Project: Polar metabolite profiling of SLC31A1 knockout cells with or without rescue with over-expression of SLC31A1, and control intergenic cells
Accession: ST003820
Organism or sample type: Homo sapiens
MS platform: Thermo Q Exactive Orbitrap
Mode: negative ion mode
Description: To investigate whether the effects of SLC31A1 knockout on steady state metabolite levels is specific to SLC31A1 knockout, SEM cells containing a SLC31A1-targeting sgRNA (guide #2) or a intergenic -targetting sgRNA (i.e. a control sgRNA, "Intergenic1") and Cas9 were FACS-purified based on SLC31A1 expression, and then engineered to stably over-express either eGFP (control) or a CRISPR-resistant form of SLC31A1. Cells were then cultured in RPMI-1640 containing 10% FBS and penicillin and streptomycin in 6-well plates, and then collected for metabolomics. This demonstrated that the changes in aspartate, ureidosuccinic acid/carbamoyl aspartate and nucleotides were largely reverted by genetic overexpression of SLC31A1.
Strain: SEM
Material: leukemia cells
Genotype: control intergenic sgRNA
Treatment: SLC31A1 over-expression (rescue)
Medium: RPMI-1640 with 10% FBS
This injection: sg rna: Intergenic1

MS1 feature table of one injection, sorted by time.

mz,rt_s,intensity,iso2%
120.901,161,8.3e5,-
164.891,161,5.5e5,-
172.991,161,5.5e5,-
100.004,161,5.3e5,-
75.009,161,4.8e5,-
171.012,162,1.0e6,-
179.000,166,8.6e5,-
232.924,166,7.9e5,-
230.104,166,6.8e5,-
255.100,166,6.4e5,-
229.084,166,5.9e5,-
246.099,166,5.8e5,-
207.089,166,5.2e5,-
257.981,166,5.1e5,-
220.084,166,5.0e5,-
154.947,166,4.9e5,-
174.078,166,4.9e5,-
91.030,167,2.7e6,-
92.025,167,2.2e6,-
111.056,167,1.2e6,-
82.030,167,9.0e5,-
134.072,167,6.4e5,-
117.020,169,6.5e5,-
200.997,169,5.8e5,-
222.973,169,5.0e5,-
468.953,169,4.9e5,-
394.965,170,2.2e6,-
399.052,170,1.2e6,-
417.062,170,7.4e5,-
387.052,170,5.4e5,-
422.068,170,4.8e5,-
161.989,170,4.0e6,-
171.987,170,1.7e6,-
434.070,170,1.3e6,-
165.997,170,1.2e6,-
136.994,170,1.2e6,-
192.067,170,1.1e6,-
174.997,170,1.1e6,-
492.877,170,8.2e5,-
549.951,170,8.1e5,-
